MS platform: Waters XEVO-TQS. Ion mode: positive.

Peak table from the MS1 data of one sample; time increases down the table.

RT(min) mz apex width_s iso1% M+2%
0.15 130.031 5.3e6 10 - -
0.15 130.415 2.4e6 39 - -
0.19 221.347 1.6e6 12 - -
0.19 293.064 1.5e6 8 - -
0.22 101.341 1.6e6 14 - -
0.25 178.444 2.2e6 29 - -
0.29 138.933 3.0e6 24 - -
0.29 139.061 2.9e6 14 - -
0.29 295.817 2.2e6 20 - -
0.29 178.572 1.9e6 12 - -
0.29 181.774 1.7e6 20 - -
0.29 160.449 1.4e6 14 - -
0.32 221.155 2.4e6 14 - -
0.32 85.715 2.3e6 18 - -
0.32 86.035 2.2e6 27 - -
0.32 147.898 2.2e6 14 - -
0.32 126.829 2.1e6 37 - -
0.32 175.178 1.7e6 33 - -
0.36 140.854 1.7e6 8 - -
0.36 161.922 1.3e6 16 - -
0.39 127.021 2.0e6 24 - -
0.39 75.148 2.0e6 20 - -
0.39 141.814 1.8e6 27 - -
0.42 115.814 2.5e6 12 - -
0.42 116.263 2.1e6 18 - -
0.42 117.223 2.1e6 22 - -
0.42 173.769 2.0e6 14 - -
0.42 148.154 1.9e6 37 - -
0.42 296.201 1.9e6 16 - -
0.42 160.257 1.7e6 22 - -
0.46 86.227 3.3e6 14 - -
0.46 116.903 2.6e6 16 - -
0.46 194.261 2.4e6 59 - -
0.46 133.553 2.3e6 16 - -
0.46 69.256 2.2e6 24 - -
0.46 234.795 2.1e6 29 - -
0.46 116.711 1.9e6 24 - -
0.46 178.892 1.8e6 22 - -
0.46 158.720 1.6e6 22 - -
0.46 132.721 1.6e6 16 - -
